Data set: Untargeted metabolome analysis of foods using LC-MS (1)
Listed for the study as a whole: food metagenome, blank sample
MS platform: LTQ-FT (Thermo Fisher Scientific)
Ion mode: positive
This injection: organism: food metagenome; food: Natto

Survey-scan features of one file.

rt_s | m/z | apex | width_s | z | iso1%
670 | 284.112 | 2.3e5 | 36 | - | -
672 | 679.064 | 1.0e6 | 12 | 1 | 17
672 | 717.020 | 4.9e5 | 12 | - | -
672 | 800.978 | 2.1e5 | 9 | - | -
672 | 719.019 | 1.3e5 | 9 | - | -
677 | 795.016 | 1.1e6 | 25 | 1 | 27
677 | 878.977 | 6.3e5 | 11 | 1 | 27
677 | 641.109 | 3.1e5 | 11 | - | -
677 | 963.936 | 1.4e5 | 16 | - | -
680 | 290.847 | 2.4e5 | 9 | - | -
680 | 868.241 | 2.1e5 | 15 | - | -
683 | 465.040 | 6.3e5 | 13 | - | -
687 | 246.181 | 8.6e5 | 24 | - | -
687 | 455.116 | 7.5e5 | 18 | - | -
687 | 360.150 | 5.0e5 | 19 | - | -
687 | 1120.614 | 1.8e5 | 11 | - | -
687 | 562.950 | 1.7e5 | 47 | - | -
691 | 374.239 | 6.9e5 | 12 | - | -
691 | 637.228 | 3.6e5 | 15 | - | -
691 | 489.268 | 3.0e5 | 16 | - | -
691 | 610.221 | 2.2e5 | 11 | - | -
691 | 750.347 | 2.0e5 | 15 | - | -
691 | 614.736 | 1.8e5 | 44 | - | -
691 | 517.717 | 1.6e5 | 27 | - | -
691 | 560.320 | 1.3e5 | 27 | - | -
695 | 432.171 | 5.9e5 | 12 | - | -
695 | 723.197 | 5.4e5 | 15 | - | -
695 | 489.193 | 5.3e5 | 20 | - | -
695 | 395.094 | 4.8e5 | 20 | - | -
695 | 737.210 | 4.4e5 | 12 | - | -
695 | 560.229 | 3.7e5 | 20 | - | -
695 | 885.246 | 3.4e5 | 19 | - | -
695 | 651.241 | 3.1e5 | 24 | - | -
695 | 316.222 | 3.0e5 | 16 | - | -
695 | 347.229 | 2.6e5 | 20 | - | -
695 | 448.165 | 1.9e5 | 20 | - | -
699 | 533.217 | 8.8e5 | 12 | - | -
699 | 331.234 | 7.2e5 | 16 | - | -
699 | 476.196 | 7.0e5 | 16 | - | -
699 | 388.254 | 6.1e5 | 16 | - | -
